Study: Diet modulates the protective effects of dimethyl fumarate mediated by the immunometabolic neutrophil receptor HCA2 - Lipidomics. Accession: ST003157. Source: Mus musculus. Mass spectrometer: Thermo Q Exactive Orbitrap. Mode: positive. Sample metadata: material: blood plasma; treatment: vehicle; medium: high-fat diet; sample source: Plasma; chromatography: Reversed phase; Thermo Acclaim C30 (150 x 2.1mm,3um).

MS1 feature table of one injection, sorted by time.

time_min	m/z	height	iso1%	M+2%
6.42	1138.757	4.9e5	73	-
6.42	1159.687	4.1e5	78	34
6.42	1380.763	3.2e5	64	32
6.42	1143.712	3.0e5	72	32
6.42	852.555	2.5e5	65	-
6.45	691.540	1.1e6	41	9
6.45	1358.782	6.0e5	73	32
6.45	915.283	4.6e5	40	-
6.45	930.967	2.7e5	-	-
6.45	713.521	2.4e5	35	-
6.45	905.608	2.4e5	52	-
6.45	747.180	2.3e5	94	-
6.45	1375.808	2.0e5	60	-
6.45	1472.826	2.0e5	74	-
6.45	836.545	1.9e5	-	-
6.48	915.956	3.1e5	-	-
6.51	884.591	6.1e5	116	-
6.51	930.295	5.5e5	19	-
6.51	626.216	3.1e5	59	35
6.51	687.545	2.9e5	43	-
6.51	856.515	2.7e5	56	-
6.53	899.266	6.9e5	148	-
6.53	576.466	5.8e5	31	-
6.53	870.250	5.3e5	-	-
6.53	915.620	4.4e5	23	-
6.53	930.632	4.0e5	-	-
6.53	620.431	3.2e5	28	-
6.53	801.528	2.9e5	-	-
6.53	870.920	2.2e5	-	-
6.53	598.449	2.0e5	-	-
6.53	732.505	2.0e5	130	-
6.56	800.580	8.9e5	45	-
6.56	886.269	2.1e5	-	-
6.59	592.471	1.0e6	36	-
6.61	901.281	2.3e5	-	-
6.64	567.439	2.6e5	40	-
6.64	885.932	2.6e5	40	-
6.64	597.489	1.9e5	42	-
6.66	828.555	3.2e6	52	-
6.66	594.450	2.7e6	32	6
6.66	717.556	2.2e6	46	11
6.66	739.538	5.8e5	42	-
6.66	616.432	5.5e5	33	-
6.66	850.538	4.5e5	51	-
6.66	855.240	2.5e5	-	-
6.71	802.540	1.5e6	50	-
6.71	855.909	2.8e5	30	-
6.71	620.493	2.6e5	-	-
6.71	835.904	2.0e5	165	-
6.74	869.915	3.9e5	-	-
6.74	1261.764	2.9e5	83	34
6.74	840.898	2.5e5	-	-
6.74	1023.702	1.9e5	131	-
6.77	469.329	7.3e6	31	5
6.77	915.669	1.6e6	64	22
6.77	447.347	1.5e6	33	-
6.77	566.455	1.4e6	36	7
6.77	485.303	6.6e5	35	-
6.77	492.405	4.4e5	38	-
6.77	870.585	4.1e5	36	-
6.80	728.524	1.8e6	45	-
6.80	878.571	9.0e5	58	18
6.80	832.514	7.3e5	50	14
6.80	821.229	3.4e5	-	-
6.80	647.505	2.5e5	42	-
6.82	821.898	2.9e5	-	-
6.82	693.528	2.6e5	46	-
6.86	824.580	1.3e6	-	-
6.86	802.595	4.8e5	46	-
6.88	817.643	3.9e5	52	-
6.88	905.515	3.4e5	47	-
6.88	1001.688	2.7e5	106	-
6.91	772.549	3.3e6	49	-
6.91	623.504	8.0e5	-	-
6.91	806.887	5.2e5	76	-
6.91	900.559	4.0e5	57	-
6.95	697.525	8.9e6	41	10
6.95	512.467	8.7e5	36	-
6.95	765.513	8.4e5	42	-
6.95	794.531	8.2e5	45	-
6.95	469.365	5.4e5	38	-
6.95	638.451	3.4e5	-	-
6.95	846.563	3.3e5	-	-
6.95	713.499	2.6e5	45	-
6.95	901.489	2.4e5	31	-
6.95	969.477	2.2e5	38	-
6.98	800.520	3.0e6	51	-
6.98	822.563	1.1e6	46	-
6.98	868.508	5.0e5	52	-
6.98	1496.822	4.3e5	88	-
6.98	1491.867	4.0e5	96	43
6.98	1535.878	2.4e5	79	-
6.98	628.614	2.3e5	-	-
6.98	958.665	2.1e5	-	-
7.01	777.200	6.0e5	42	-
7.01	1474.840	5.7e5	89	42
7.01	791.877	4.5e5	136	-
7.01	979.675	3.3e5	107	-
7.01	957.659	3.2e5	125	-
7.01	788.547	2.8e5	-	-
7.01	810.529	2.1e5	-	-
7.01	1518.856	2.1e5	71	-
7.01	844.547	2.0e5	-	-
7.05	608.464	3.4e6	34	9
7.05	719.873	1.0e6	82	-
7.05	630.446	9.3e5	-	-
7.05	1210.812	6.4e5	91	38
7.05	1215.767	6.0e5	82	-
7.05	1406.769	5.3e5	-	-
7.05	777.870	5.2e5	-	-
7.05	748.548	3.3e5	-	-
7.05	1231.743	3.1e5	-	-
7.05	1012.525	2.8e5	-	-
7.05	816.553	2.3e5	-	-
7.05	1226.807	2.0e5	-	-
7.09	1389.820	8.1e6	80	32
7.09	678.506	3.3e6	40	10
7.09	1416.755	2.1e6	94	37
7.09	894.522	1.6e6	43	-
7.09	944.538	1.0e6	68	18
7.09	599.502	9.6e5	47	-
7.09	1484.744	8.6e5	81	28
7.09	1406.267	8.6e5	-	-
7.09	1417.257	7.6e5	261	-
7.09	1354.782	7.5e5	74	88
7.09	700.488	7.3e5	-	-
7.09	892.524	5.9e5	68	-
7.09	762.528	5.3e5	182	-
7.09	1552.733	3.5e5	82	-
7.09	962.509	2.7e5	-	-
7.09	1410.745	2.3e5	-	-
7.09	863.601	2.3e5	-	-
7.09	881.514	2.2e5	-	-
7.09	1474.721	2.0e5	-	-
7.09	1631.083	2.0e5	-	-
7.12	705.553	5.6e6	43	9
7.12	798.563	3.1e6	48	-
7.12	727.535	1.4e6	-	-
7.12	820.545	8.7e5	52	-
7.12	842.509	6.9e5	43	-
7.12	848.578	6.3e5	-	-
7.12	808.559	3.3e5	-	-
7.12	913.628	3.1e5	82	-
7.12	784.585	2.8e5	42	-
7.12	1135.775	2.6e5	-	-
7.12	847.566	2.0e5	-	-
7.16	791.527	3.0e6	33	-
7.16	874.555	2.0e6	52	-
7.16	739.513	1.1e6	51	15
7.16	664.466	1.1e6	28	-
7.16	1424.092	9.2e5	109	45
7.16	896.534	8.3e5	36	-
7.16	927.501	6.4e5	52	-
7.16	683.547	6.2e5	51	-
7.16	1527.088	6.0e5	111	86
7.16	1503.086	4.2e5	-	-
7.16	808.515	4.1e5	39	-
7.16	781.497	4.0e5	65	-
7.16	935.646	3.8e5	114	-
7.16	1070.149	3.5e5	194	-
7.16	1378.781	3.2e5	-	-
7.16	1068.542	3.2e5	60	-
7.16	494.564	2.5e5	-	-
7.16	743.569	2.2e5	-	-
7.16	785.512	2.0e5	-	-
7.20	704.521	4.6e6	40	9
7.20	726.504	1.0e6	-	-
7.20	859.516	7.0e5	47	-
7.20	858.576	5.0e5	36	-
7.20	995.490	4.3e5	-	-
7.20	719.569	4.1e5	59	-
7.20	1191.695	3.9e5	-	-
7.20	741.551	2.6e5	-	-
7.20	1282.005	2.5e5	-	-
7.20	1506.105	2.4e5	-	-
7.20	656.461	2.2e5	-	-
7.24	693.527	1.0e6	47	-
7.24	1430.835	9.2e5	83	-
7.24	1169.714	9.0e5	52	25
7.24	634.480	8.9e5	34	-
7.24	366.372	8.5e5	30	-
7.24	747.850	8.3e5	134	-
7.24	1452.816	5.9e5	81	-
7.24	1090.746	3.7e5	109	-
7.24	863.554	2.9e5	-	-
7.24	958.621	2.7e5	77	-
7.24	914.134	2.4e5	108	-
7.24	1112.757	2.2e5	177	-
7.24	598.490	2.1e5	-	-
7.24	941.519	2.1e5	-	-
7.24	843.658	2.1e5	-	-
7.28	728.520	1.1e6	-	-
7.28	733.174	7.4e5	131	-
7.28	1153.718	5.9e5	71	-
7.28	1105.695	3.6e5	-	-
7.28	553.388	3.0e5	-	-
7.31	844.506	1.5e6	47	16
7.31	850.593	8.3e5	50	-
7.31	718.498	6.3e5	165	-
7.31	792.492	4.0e5	58	33
